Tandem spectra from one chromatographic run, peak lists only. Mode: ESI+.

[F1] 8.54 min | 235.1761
{"mz_array": [95.085, 100.990, 102.948, 103.053, 105.069, 106.073, 109.071, 116.063, 116.908, 123.941, 126.956, 131.087, 135.092, 141.022, 142.040, 155.068, 156.889, 162.952, 165.055, 165.940, 175.035, 180.910, 189.027, 198.941, 204.092, 205.095, 206.024, 231.981], "intensity_array": [1101, 969, 1322, 2556, 10000, 1586, 969, 925, 793, 837, 1013, 1234, 837, 837, 1763, 1366, 749, 925, 1278, 749, 837, 705, 1278, 705, 837, 969, 837, 705]}

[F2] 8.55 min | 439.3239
{"mz_array": [100.111, 105.068, 114.090, 122.096, 128.108, 142.086, 150.129, 171.149, 185.163, 196.133, 199.144, 210.148, 213.160, 220.169, 221.166, 227.175, 234.182, 269.701, 276.710, 277.212, 312.227, 326.244, 327.247, 333.254, 340.260, 354.274, 425.312, 439.328], "intensity_array": [4893, 1271, 7261, 1665, 1328, 7896, 1036, 4290, 3057, 4600, 1487, 1201, 5654, 5820, 1683, 1709, 1213, 1322, 6177, 1340, 2788, 10000, 1824, 1061, 1277, 1080, 1124, 3799]}

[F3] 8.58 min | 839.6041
{"mz_array": [100.111, 114.091, 142.085, 156.101, 185.165, 196.133, 197.136, 199.181, 210.149, 211.152, 213.160, 214.164, 227.175, 241.191, 326.244, 327.247, 328.249, 340.259, 341.262, 439.328, 440.331, 453.343, 454.348, 552.413, 566.427, 567.429, 679.509, 680.514], "intensity_array": [294, 190, 654, 173, 592, 1194, 200, 160, 1508, 200, 1486, 192, 681, 143, 10000, 1622, 195, 3035, 530, 2915, 817, 2681, 673, 397, 2122, 594, 798, 320]}

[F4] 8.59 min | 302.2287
{"mz_array": [95.085, 96.091, 97.990, 101.947, 105.070, 118.906, 123.116, 131.000, 132.103, 132.939, 132.958, 134.956, 149.020, 152.948, 155.070, 172.022, 185.030, 193.087, 199.227, 208.067, 240.037, 241.045, 253.037, 254.057, 269.831, 283.088, 284.093, 285.138], "intensity_array": [3572, 1846, 2380, 1786, 2678, 1726, 3452, 2500, 8452, 2620, 1904, 10000, 1846, 3809, 2262, 2142, 2202, 2380, 1904, 2142, 9287, 2976, 3274, 1846, 1786, 7202, 3035, 1786]}

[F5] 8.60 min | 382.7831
{"mz_array": [114.091, 129.101, 134.980, 136.973, 142.085, 154.984, 171.153, 175.033, 185.164, 196.135, 197.139, 199.146, 199.179, 213.160, 220.168, 227.176, 230.960, 269.703, 270.202, 303.099, 308.976, 312.228, 326.244, 326.746, 327.248, 340.260, 378.303, 382.787], "intensity_array": [2891, 1332, 446, 1104, 3640, 509, 626, 681, 1880, 924, 470, 689, 493, 3210, 2632, 814, 791, 681, 439, 1182, 1221, 1081, 10000, 1112, 2098, 885, 540, 1871]}

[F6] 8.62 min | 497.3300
{"mz_array": [100.112, 111.054, 112.060, 120.066, 122.071, 124.086, 125.092, 129.101, 130.085, 131.080, 147.113, 150.067, 177.088, 185.165, 209.103, 213.161, 269.124, 270.127, 287.135, 324.287, 326.242, 334.284, 335.288, 360.264, 361.266, 479.324, 480.326, 497.333], "intensity_array": [532, 2544, 421, 1339, 2656, 10000, 501, 545, 723, 412, 966, 1339, 412, 448, 762, 377, 8950, 993, 372, 439, 372, 2969, 1175, 7236, 1959, 2717, 412, 7061]}

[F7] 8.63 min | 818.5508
{"mz_array": [114.090, 118.067, 142.085, 196.133, 197.135, 217.137, 218.140, 227.176, 245.132, 246.134, 255.171, 326.246, 340.260, 358.216, 359.219, 360.213, 361.218, 471.300, 472.302, 473.298, 584.385, 585.386, 586.384, 697.468, 698.469], "intensity_array": [155, 1279, 624, 1791, 269, 1473, 206, 345, 1931, 169, 135, 128, 132, 10000, 1624, 411, 103, 4707, 1142, 320, 1532, 487, 157, 320, 197]}

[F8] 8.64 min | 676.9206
{"mz_array": [143.117, 171.113, 185.165, 187.108, 213.158, 253.155, 267.171, 271.166, 285.179, 298.177, 326.245, 327.246, 329.182, 330.183, 342.240, 343.193, 370.236, 371.236, 384.248, 439.327, 440.331, 442.264, 483.319, 484.321, 552.412, 596.402, 656.391, 676.924], "intensity_array": [552, 612, 858, 2595, 1006, 3132, 597, 2632, 693, 739, 10000, 2238, 4102, 634, 2029, 619, 3191, 723, 1111, 3572, 1245, 1552, 2744, 813, 1633, 1626, 559, 820]}

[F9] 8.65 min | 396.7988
{"mz_array": [100.111, 105.069, 111.054, 114.090, 122.096, 124.086, 128.106, 130.065, 142.086, 143.122, 150.129, 156.101, 171.150, 185.165, 196.134, 199.144, 210.148, 213.160, 220.167, 227.176, 235.180, 255.171, 276.711, 312.228, 326.243, 327.247, 334.285, 340.259], "intensity_array": [8447, 2032, 1956, 10000, 952, 3418, 2129, 1543, 7212, 862, 2032, 945, 3682, 2350, 3872, 1043, 2169, 3408, 2749, 1969, 2136, 1256, 1229, 3315, 3625, 1170, 1661, 1007]}

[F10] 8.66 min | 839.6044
{"mz_array": [100.111, 142.085, 156.102, 159.091, 185.165, 196.133, 197.137, 210.149, 213.160, 214.165, 227.177, 312.228, 326.243, 327.248, 340.259, 341.262, 388.167, 425.311, 439.327, 440.332, 441.333, 453.343, 454.345, 552.411, 553.416, 566.428, 679.508, 680.510], "intensity_array": [333, 601, 206, 369, 544, 2010, 333, 657, 1394, 159, 232, 432, 10000, 1553, 712, 319, 193, 275, 4287, 1136, 217, 372, 155, 1788, 587, 234, 635, 375]}

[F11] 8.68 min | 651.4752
{"mz_array": [114.088, 119.089, 129.103, 142.086, 147.115, 159.091, 174.089, 185.168, 208.143, 213.159, 270.171, 295.200, 326.199, 326.245, 326.289, 327.246, 340.310, 341.139, 380.195, 382.787, 383.289, 439.329, 439.356, 532.507, 541.019, 558.484, 563.301, 651.469], "intensity_array": [1081, 789, 1780, 2612, 878, 2815, 1171, 1599, 766, 1487, 901, 1126, 923, 10000, 1036, 1464, 1014, 833, 743, 923, 766, 1261, 766, 923, 811, 946, 1036, 991]}

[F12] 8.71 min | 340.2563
{"mz_array": [100.111, 101.115, 114.091, 128.107, 130.066, 134.957, 142.086, 150.130, 156.101, 157.137, 159.092, 185.165, 186.168, 196.133, 197.135, 199.181, 206.172, 210.148, 213.160, 220.089, 220.168, 227.175, 228.178, 283.718, 284.220, 326.244, 331.796, 340.259], "intensity_array": [10000, 216, 1631, 568, 285, 207, 1456, 447, 432, 2515, 252, 1561, 240, 1388, 306, 439, 360, 1246, 1255, 270, 385, 8311, 444, 4856, 1547, 874, 432, 6616]}

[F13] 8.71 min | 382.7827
{"mz_array": [100.109, 114.090, 130.065, 136.973, 142.086, 150.129, 164.125, 164.145, 185.167, 196.134, 213.159, 220.168, 221.171, 227.175, 230.960, 276.710, 277.212, 277.710, 308.975, 326.244, 326.744, 327.247, 328.249, 363.252, 364.132, 365.130, 378.819, 382.785], "intensity_array": [502, 2705, 5371, 1227, 3420, 1626, 706, 548, 836, 1088, 1960, 5742, 1050, 827, 873, 10000, 2844, 576, 790, 9536, 790, 1924, 558, 734, 3867, 604, 548, 1161]}

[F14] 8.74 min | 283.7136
{"mz_array": [95.084, 100.111, 109.099, 114.091, 129.101, 143.046, 150.129, 152.948, 156.101, 157.138, 185.165, 190.076, 191.088, 192.093, 193.101, 196.135, 199.175, 203.085, 205.101, 206.102, 213.161, 220.088, 221.093, 226.255, 229.056, 235.112, 257.195, 268.263], "intensity_array": [797, 4863, 394, 742, 513, 403, 1328, 394, 485, 1025, 1511, 650, 989, 3599, 439, 412, 439, 1227, 3259, 485, 613, 10000, 2563, 403, 412, 1438, 623, 504]}

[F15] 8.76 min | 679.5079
{"mz_array": [116.069, 129.102, 185.092, 187.108, 196.134, 201.124, 210.149, 213.159, 214.143, 215.139, 227.177, 253.156, 258.145, 271.165, 298.177, 326.243, 329.182, 330.185, 340.261, 342.239, 343.200, 356.218, 370.234, 371.235, 442.267, 469.303, 483.317, 484.319], "intensity_array": [2142, 5850, 1982, 7202, 3867, 1564, 2747, 2142, 2352, 1749, 2032, 6328, 2451, 2759, 3289, 7021, 5801, 2783, 3176, 5654, 2081, 1564, 10000, 1847, 3103, 1552, 4963, 1749]}

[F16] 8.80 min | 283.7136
{"mz_array": [95.085, 100.111, 109.102, 114.091, 115.055, 125.132, 150.128, 157.134, 191.086, 192.094, 193.101, 194.098, 202.076, 203.085, 204.091, 205.099, 206.102, 210.151, 213.161, 219.081, 220.088, 221.093, 222.097, 231.081, 235.112, 248.110, 252.147, 263.109], "intensity_array": [469, 1697, 469, 429, 309, 349, 369, 302, 429, 2186, 329, 389, 590, 1180, 711, 959, 476, 356, 342, 443, 10000, 1971, 704, 356, 1704, 496, 322, 403]}

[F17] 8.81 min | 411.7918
{"mz_array": [100.110, 118.066, 119.084, 185.165, 196.135, 210.149, 213.160, 227.173, 234.180, 235.180, 243.162, 257.163, 258.166, 271.178, 287.700, 294.709, 295.210, 299.705, 303.716, 326.244, 327.245, 340.258, 351.252, 351.752, 352.256, 372.227, 384.261, 411.795], "intensity_array": [2051, 616, 553, 2590, 1547, 1127, 2134, 749, 588, 574, 994, 2947, 658, 1113, 630, 2861, 679, 686, 581, 4675, 574, 1042, 4492, 1554, 539, 602, 567, 10000]}

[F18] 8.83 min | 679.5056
{"mz_array": [129.102, 185.094, 186.148, 187.108, 196.133, 201.124, 210.148, 213.161, 214.142, 215.141, 253.155, 256.166, 258.146, 267.170, 271.167, 298.175, 324.228, 326.245, 327.247, 328.223, 329.183, 342.240, 343.198, 370.234, 371.238, 442.267, 483.319, 484.319], "intensity_array": [7114, 1301, 1289, 5742, 4224, 1969, 2159, 1527, 2913, 1659, 7925, 1432, 2422, 1312, 3352, 2196, 2029, 3604, 1277, 1337, 7373, 4951, 2411, 10000, 1384, 2781, 5527, 1754]}

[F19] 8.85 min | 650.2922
{"mz_array": [100.108, 109.098, 114.089, 116.069, 120.081, 129.103, 159.092, 160.092, 170.082, 175.034, 185.164, 196.133, 213.160, 219.111, 263.139, 302.152, 318.150, 321.157, 326.243, 327.247, 334.155, 343.913, 388.170, 435.834, 439.327, 538.404, 565.420, 639.308], "intensity_array": [1455, 1343, 3359, 1604, 2837, 2910, 3657, 1903, 1604, 3806, 3208, 8208, 2015, 1306, 2986, 2015, 1604, 1306, 10000, 4253, 1754, 1791, 2910, 1455, 2164, 1567, 1381, 1306]}

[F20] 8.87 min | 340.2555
{"mz_array": [100.111, 101.114, 114.091, 115.093, 128.105, 131.002, 134.955, 142.085, 150.129, 185.164, 196.134, 197.134, 199.177, 210.149, 213.159, 214.162, 220.168, 221.170, 227.174, 276.709, 277.212, 277.713, 283.717, 284.219, 326.244, 327.247, 328.248, 330.220], "intensity_array": [3650, 417, 1466, 231, 301, 251, 285, 1818, 2311, 1782, 3210, 583, 258, 718, 1639, 417, 10000, 656, 633, 4734, 1593, 683, 393, 239, 7744, 1420, 282, 224]}

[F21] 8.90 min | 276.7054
{"mz_array": [105.070, 119.106, 129.103, 131.000, 134.957, 142.041, 145.009, 147.111, 151.001, 157.064, 166.997, 185.162, 190.078, 191.086, 192.094, 193.101, 194.992, 197.129, 198.130, 202.076, 203.086, 205.100, 219.079, 220.089, 235.112, 250.881, 257.197, 263.126], "intensity_array": [1065, 539, 820, 465, 563, 563, 502, 514, 551, 526, 428, 575, 441, 539, 4138, 698, 600, 2827, 746, 906, 1702, 1566, 563, 10000, 1909, 428, 453, 526]}

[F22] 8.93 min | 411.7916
{"mz_array": [100.111, 101.115, 119.085, 128.106, 142.086, 157.136, 164.146, 185.165, 196.133, 199.181, 210.149, 213.160, 227.176, 228.177, 234.183, 235.182, 236.184, 290.725, 291.227, 291.728, 340.260, 341.263, 347.268, 347.770, 348.269, 354.275, 355.278, 411.794], "intensity_array": [10000, 584, 2151, 387, 871, 941, 945, 511, 901, 395, 1366, 413, 1313, 387, 5459, 2502, 665, 5557, 3337, 643, 2810, 1119, 2629, 2129, 608, 2209, 888, 530]}

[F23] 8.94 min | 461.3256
{"mz_array": [100.111, 105.070, 114.089, 118.068, 129.104, 134.978, 142.085, 143.088, 157.139, 185.165, 196.134, 210.149, 213.161, 221.165, 222.167, 227.176, 235.183, 255.167, 276.712, 290.722, 294.708, 312.228, 326.245, 340.260, 341.262, 354.276, 427.287, 453.340], "intensity_array": [10000, 1182, 3884, 3340, 1558, 994, 3845, 1351, 1050, 3921, 1932, 1951, 3115, 1257, 1013, 4597, 1407, 1013, 1069, 1276, 1013, 1257, 2815, 2888, 1295, 1426, 2120, 1426]}

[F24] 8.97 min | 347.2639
{"mz_array": [100.111, 111.044, 114.090, 128.106, 129.054, 129.102, 136.971, 142.086, 150.953, 156.104, 157.138, 164.144, 191.088, 193.100, 196.135, 199.177, 210.151, 213.158, 215.011, 227.176, 234.184, 241.190, 244.199, 290.726, 291.230, 291.729, 340.260, 341.262], "intensity_array": [10000, 362, 1250, 1292, 625, 1710, 403, 921, 419, 872, 1250, 584, 387, 370, 452, 485, 839, 715, 370, 3042, 3562, 609, 617, 2410, 592, 477, 2418, 436]}

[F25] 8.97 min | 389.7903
{"mz_array": [100.111, 114.090, 136.973, 142.086, 149.022, 150.130, 185.165, 196.132, 199.182, 213.159, 214.988, 220.167, 227.175, 230.960, 248.974, 276.711, 277.211, 283.715, 308.975, 326.243, 327.247, 333.252, 333.755, 340.260, 377.261, 386.817, 387.815, 389.794], "intensity_array": [2480, 2534, 2242, 3027, 2101, 794, 883, 1218, 847, 3398, 909, 8643, 1439, 980, 688, 10000, 2074, 1703, 742, 8120, 1236, 1298, 653, 1236, 715, 839, 645, 1227]}

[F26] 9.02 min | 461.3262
{"mz_array": [100.111, 101.113, 114.090, 118.067, 119.085, 122.095, 128.107, 142.085, 157.139, 185.164, 196.136, 213.159, 220.167, 225.090, 227.176, 235.181, 257.165, 283.721, 284.222, 287.701, 292.699, 326.244, 340.260, 340.764, 341.262, 349.236, 354.275, 453.341], "intensity_array": [10000, 1881, 2522, 1691, 1155, 993, 1938, 3982, 1366, 2360, 1309, 3103, 1175, 984, 2798, 2206, 888, 1050, 840, 974, 945, 4202, 8892, 917, 2197, 888, 1442, 1833]}

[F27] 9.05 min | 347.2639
{"mz_array": [100.111, 114.091, 128.105, 129.102, 142.086, 150.130, 153.100, 156.100, 157.136, 177.154, 185.166, 196.132, 210.149, 213.161, 224.168, 227.176, 228.180, 234.180, 247.194, 269.184, 283.716, 284.218, 290.726, 291.229, 291.726, 326.243, 327.245, 340.260], "intensity_array": [10000, 981, 816, 589, 1774, 447, 432, 510, 447, 416, 651, 691, 895, 1389, 526, 3745, 706, 840, 487, 950, 840, 353, 1844, 1122, 439, 1412, 675, 3022]}

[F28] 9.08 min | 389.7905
{"mz_array": [114.090, 136.974, 142.086, 149.023, 150.128, 164.127, 185.164, 196.133, 213.159, 214.164, 214.988, 220.168, 227.177, 230.961, 235.182, 242.159, 248.971, 255.170, 276.711, 277.213, 308.974, 326.243, 327.246, 333.251, 333.753, 334.255, 340.259, 389.793], "intensity_array": [1566, 578, 3809, 415, 709, 349, 1227, 1533, 2112, 382, 660, 7402, 878, 742, 502, 366, 436, 698, 10000, 1697, 349, 5586, 1124, 6890, 2329, 1036, 944, 2166]}

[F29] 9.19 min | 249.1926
{"mz_array": [98.059, 100.112, 102.022, 105.031, 105.067, 116.058, 120.080, 124.964, 128.106, 138.102, 140.986, 141.019, 141.126, 144.977, 153.892, 154.076, 155.001, 155.080, 167.002, 168.005, 174.137, 181.079, 186.167, 191.036, 202.078, 227.000, 231.079, 233.120], "intensity_array": [4524, 10000, 1809, 1143, 3237, 1476, 7715, 1095, 2428, 1333, 1619, 1143, 1333, 1190, 2000, 2666, 1238, 1381, 1095, 1190, 1190, 1333, 1381, 1714, 1095, 1381, 1666, 1428]}

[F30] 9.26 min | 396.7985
{"mz_array": [100.110, 114.091, 115.094, 128.107, 142.086, 156.103, 185.166, 187.034, 196.134, 210.148, 213.159, 220.167, 227.175, 235.181, 255.173, 276.711, 277.211, 283.717, 284.220, 326.245, 327.247, 333.256, 340.259, 340.761, 341.265, 354.277, 393.294, 396.804], "intensity_array": [6099, 2106, 726, 851, 3828, 623, 1826, 550, 1545, 1628, 1909, 3516, 4990, 892, 757, 3101, 2355, 6392, 2583, 4792, 1453, 664, 10000, 2864, 1359, 602, 550, 1753]}

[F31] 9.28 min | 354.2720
{"mz_array": [100.111, 128.105, 129.102, 132.101, 148.987, 164.981, 186.074, 199.184, 217.939, 221.095, 227.175, 229.029, 231.080, 234.184, 237.146, 238.148, 257.198, 292.037, 317.716, 333.127, 339.163, 340.257, 350.230, 350.282, 351.158, 351.234, 352.242, 354.271], "intensity_array": [10000, 1071, 3577, 792, 1113, 771, 707, 792, 878, 728, 856, 728, 707, 3276, 2206, 1542, 1071, 771, 835, 685, 792, 1863, 8652, 1071, 814, 6382, 1434, 707]}

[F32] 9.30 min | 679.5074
{"mz_array": [100.110, 142.086, 156.105, 185.164, 196.133, 197.135, 210.149, 211.154, 213.161, 227.175, 255.162, 326.244, 327.244, 340.261, 341.261, 350.230, 351.233, 439.326, 453.343, 454.337, 467.332, 517.869, 566.425, 567.423, 608.842, 661.881, 677.064, 679.508], "intensity_array": [2822, 1753, 737, 556, 3296, 723, 4951, 1488, 2489, 1015, 612, 10000, 3088, 5244, 1168, 4255, 1002, 1766, 2169, 959, 542, 556, 1418, 765, 570, 668, 570, 2600]}

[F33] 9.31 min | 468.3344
{"mz_array": [100.111, 118.068, 142.085, 185.165, 196.132, 213.159, 227.176, 235.180, 241.189, 257.161, 294.708, 326.244, 327.250, 340.259, 340.761, 341.261, 347.266, 347.767, 351.251, 351.754, 354.276, 356.245, 403.810, 404.308, 407.792, 408.295, 453.346, 468.335], "intensity_array": [10000, 1067, 1151, 1862, 889, 1747, 1663, 2668, 1098, 2166, 2374, 4895, 1088, 5972, 931, 1475, 2260, 2155, 3252, 1820, 1371, 868, 2124, 1935, 3389, 1433, 1182, 7993]}

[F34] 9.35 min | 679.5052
{"mz_array": [114.089, 128.106, 129.101, 142.085, 156.102, 175.037, 185.165, 196.134, 197.133, 210.150, 213.161, 214.162, 255.169, 326.244, 327.247, 340.258, 354.275, 379.727, 437.194, 438.198, 439.326, 440.329, 451.282, 453.348, 476.819, 552.408, 553.420, 679.506], "intensity_array": [987, 406, 508, 1448, 406, 554, 673, 2527, 498, 5811, 1476, 839, 618, 10000, 2279, 1826, 581, 424, 1015, 756, 4761, 1042, 415, 1245, 498, 1310, 544, 1356]}

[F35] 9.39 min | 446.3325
{"mz_array": [100.111, 114.091, 128.107, 142.085, 175.034, 185.166, 196.133, 199.180, 213.160, 227.179, 235.183, 241.192, 257.119, 276.712, 277.214, 283.719, 326.244, 327.249, 333.251, 333.754, 340.258, 354.275, 389.795, 419.339, 423.653, 439.334, 442.297, 446.335], "intensity_array": [5186, 2225, 2103, 9780, 2347, 1663, 2372, 1809, 4939, 1687, 1272, 1272, 3496, 2837, 2299, 4280, 10000, 3545, 4207, 3813, 3667, 3008, 4182, 1736, 1394, 1394, 1370, 4792]}

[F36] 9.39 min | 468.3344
{"mz_array": [100.111, 101.114, 114.090, 128.106, 142.086, 150.129, 157.136, 185.164, 196.133, 213.160, 227.175, 234.180, 257.163, 287.701, 290.724, 291.229, 291.728, 297.734, 326.245, 327.248, 340.261, 341.260, 344.241, 351.248, 351.752, 354.275, 407.792, 439.323], "intensity_array": [10000, 1165, 900, 831, 2917, 980, 1418, 3196, 1142, 2457, 2087, 865, 900, 1072, 3044, 1211, 831, 969, 3945, 1823, 3955, 1119, 1246, 1061, 1015, 1327, 1372, 957]}

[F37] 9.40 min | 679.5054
{"mz_array": [112.111, 129.103, 133.107, 142.085, 156.101, 157.098, 175.035, 185.166, 196.135, 199.182, 210.150, 213.158, 227.174, 230.108, 323.005, 326.243, 327.249, 340.260, 354.280, 437.196, 438.193, 439.326, 440.332, 440.402, 552.409, 566.432, 593.013, 679.511], "intensity_array": [599, 799, 616, 749, 1015, 582, 1148, 2080, 1647, 1265, 2595, 2812, 1298, 715, 682, 10000, 1847, 898, 1031, 5854, 1282, 3828, 1381, 782, 1464, 848, 915, 2296]}

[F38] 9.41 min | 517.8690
{"mz_array": [95.084, 100.111, 107.966, 114.091, 126.089, 136.974, 142.084, 156.106, 175.035, 185.166, 186.168, 189.122, 213.159, 267.009, 326.245, 327.249, 328.249, 340.259, 344.245, 344.740, 400.782, 401.289, 437.196, 439.328, 453.179, 453.339, 457.323, 517.866], "intensity_array": [1637, 10000, 2036, 2000, 3892, 1527, 1600, 1709, 2981, 3708, 1490, 3345, 4873, 1672, 10000, 3855, 1854, 3745, 2218, 1527, 2981, 1672, 6147, 1854, 2218, 2000, 2073, 2837]}

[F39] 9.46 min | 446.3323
{"mz_array": [100.110, 114.090, 142.085, 143.088, 185.164, 196.133, 211.144, 213.161, 220.170, 227.174, 228.179, 255.171, 276.710, 277.212, 283.719, 311.276, 326.244, 327.245, 333.246, 333.755, 340.260, 341.263, 389.792, 390.295, 439.331, 440.018, 440.356, 446.336], "intensity_array": [1681, 3389, 10000, 690, 2937, 2434, 853, 3853, 916, 2045, 753, 1004, 3940, 2183, 853, 703, 9360, 1593, 878, 1054, 3665, 1317, 4304, 2761, 1669, 891, 1117, 6724]}

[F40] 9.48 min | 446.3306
{"mz_array": [95.085, 100.111, 101.002, 114.090, 115.092, 128.068, 128.109, 129.101, 139.083, 142.086, 143.089, 152.086, 185.166, 196.134, 210.150, 213.160, 220.167, 227.178, 276.711, 277.182, 277.211, 277.711, 309.221, 326.244, 327.247, 340.257, 383.296, 405.263], "intensity_array": [909, 1854, 1055, 9038, 927, 800, 982, 1691, 836, 10000, 1073, 1000, 2400, 2637, 800, 3108, 4146, 1727, 4473, 709, 2054, 728, 982, 7964, 1218, 1127, 745, 818]}

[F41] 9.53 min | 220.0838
{"mz_array": [115.053, 152.062, 165.070, 166.073, 189.070, 190.077, 191.085, 192.092, 193.096, 202.078, 203.086, 220.087], "intensity_array": [270, 108, 1063, 144, 1586, 1473, 10000, 3191, 369, 117, 112, 168]}

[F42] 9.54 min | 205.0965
{"mz_array": [105.043, 114.045, 115.053, 126.046, 127.053, 128.061, 129.045, 129.066, 142.041, 145.065, 152.061, 155.060, 156.063, 165.070, 166.073, 176.062, 177.070, 178.078, 179.083, 189.070, 190.077, 191.082, 192.093, 200.061, 201.069, 202.078, 203.085, 205.100], "intensity_array": [236, 637, 537, 621, 4072, 2424, 257, 353, 670, 636, 266, 5103, 546, 1331, 263, 277, 294, 2450, 509, 3586, 5327, 896, 201, 186, 631, 9570, 10000, 5747]}

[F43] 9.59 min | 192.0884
{"mz_array": [115.053, 135.045, 139.054, 152.061, 163.055, 164.062, 165.070, 166.073, 176.062, 178.077, 187.055, 188.062, 189.070, 190.077, 192.092], "intensity_array": [683, 136, 143, 614, 238, 242, 3866, 455, 318, 261, 166, 203, 9037, 4583, 10000]}

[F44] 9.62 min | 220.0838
{"mz_array": [115.053, 165.070, 166.073, 189.070, 190.077, 191.085, 192.092, 193.096, 202.078, 203.086, 220.087], "intensity_array": [290, 810, 144, 1187, 1205, 10000, 3735, 626, 109, 150, 312]}

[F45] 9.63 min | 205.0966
{"mz_array": [101.037, 102.044, 105.043, 114.046, 115.053, 126.046, 127.053, 128.061, 129.045, 129.067, 142.041, 145.064, 155.060, 156.063, 165.070, 166.072, 176.064, 177.068, 178.077, 179.085, 189.070, 190.078, 191.083, 192.092, 200.062, 201.069, 202.078, 203.085], "intensity_array": [305, 226, 226, 641, 1598, 584, 3762, 2932, 237, 482, 1237, 294, 5796, 513, 2031, 207, 433, 396, 1688, 403, 3699, 5879, 980, 328, 204, 852, 6553, 10000]}

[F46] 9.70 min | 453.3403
{"mz_array": [100.111, 114.091, 142.086, 156.101, 175.034, 185.165, 196.133, 210.150, 213.161, 220.087, 220.165, 227.176, 235.179, 269.188, 276.708, 277.212, 280.264, 283.714, 311.257, 312.259, 326.244, 340.261, 340.759, 364.950, 396.801, 415.160, 450.022, 453.343], "intensity_array": [2654, 1564, 3530, 961, 1980, 1521, 803, 1349, 2224, 1019, 1133, 1593, 703, 703, 990, 732, 674, 1406, 10000, 1664, 4219, 3442, 674, 703, 2712, 660, 975, 3801]}

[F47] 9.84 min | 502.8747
{"mz_array": [100.111, 114.090, 115.094, 128.106, 129.102, 142.087, 143.092, 149.135, 175.063, 185.163, 196.133, 200.174, 213.158, 220.163, 227.175, 229.065, 246.169, 255.171, 277.211, 303.101, 326.243, 327.245, 333.251, 340.258, 364.251, 368.295, 386.231, 439.324], "intensity_array": [1765, 10000, 956, 1201, 883, 7354, 1005, 1078, 809, 2820, 1715, 1078, 1447, 1299, 2059, 1030, 1250, 2402, 1447, 1127, 6250, 1030, 1741, 4192, 1495, 833, 1030, 833]}

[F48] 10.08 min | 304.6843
{"mz_array": [97.063, 105.067, 106.071, 117.929, 122.096, 135.066, 136.975, 146.075, 152.056, 184.116, 187.026, 207.098, 210.150, 216.129, 221.150, 229.085, 232.139, 233.167, 236.134, 240.156, 250.252, 256.183, 266.160, 278.689, 287.699, 288.696, 295.680, 296.701], "intensity_array": [10000, 7207, 5737, 5146, 8086, 8237, 5586, 8086, 5439, 7354, 4854, 7500, 5146, 6470, 6030, 5884, 5293, 6177, 7939, 5000, 5000, 7061, 5146, 9263, 5737, 8237, 9116, 6177]}

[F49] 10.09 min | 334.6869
{"mz_array": [95.083, 129.104, 130.085, 179.963, 196.065, 197.061, 205.107, 213.154, 218.117, 221.130, 230.135, 232.152, 237.157, 239.143, 253.130, 257.199, 258.141, 265.120, 267.143, 275.161, 287.180, 295.685, 296.183, 304.690, 305.191, 305.691, 313.694, 314.193], "intensity_array": [1593, 3879, 1963, 1224, 1108, 1385, 1155, 1224, 1063, 1455, 1432, 1016, 1432, 1271, 2842, 1316, 1571, 1108, 1016, 1293, 3164, 10000, 4526, 8477, 4133, 1825, 5264, 1825]}

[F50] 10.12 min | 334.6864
{"mz_array": [95.084, 129.103, 130.084, 131.089, 136.037, 147.113, 156.940, 168.076, 171.146, 179.961, 196.131, 204.110, 218.116, 230.134, 235.142, 239.146, 250.148, 253.132, 266.173, 282.175, 282.686, 295.683, 296.185, 304.687, 305.191, 305.692, 313.694, 314.197], "intensity_array": [856, 1788, 1260, 907, 881, 1688, 957, 1158, 1436, 1411, 907, 881, 1083, 1058, 932, 1436, 932, 1083, 1058, 1008, 1184, 10000, 907, 4231, 3752, 1234, 3828, 2292]}

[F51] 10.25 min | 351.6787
{"mz_array": [95.084, 97.063, 97.100, 105.069, 107.085, 109.100, 119.085, 121.100, 123.079, 123.116, 125.095, 130.085, 132.101, 133.101, 135.116, 137.095, 137.132, 147.117, 163.147, 165.163, 183.175, 189.164, 207.174, 292.262, 310.275, 338.269], "intensity_array": [4834, 237, 506, 290, 435, 2515, 414, 243, 160, 1228, 176, 541, 10000, 597, 150, 213, 109, 264, 134, 455, 235, 518, 331, 404, 117, 282]}

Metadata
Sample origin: Photorhabdus or Xenorhabdus
MS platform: impact
Preparation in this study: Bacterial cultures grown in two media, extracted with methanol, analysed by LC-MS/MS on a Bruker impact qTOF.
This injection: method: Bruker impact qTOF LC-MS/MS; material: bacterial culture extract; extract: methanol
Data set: PhotoXeno Thai screen
Keywords: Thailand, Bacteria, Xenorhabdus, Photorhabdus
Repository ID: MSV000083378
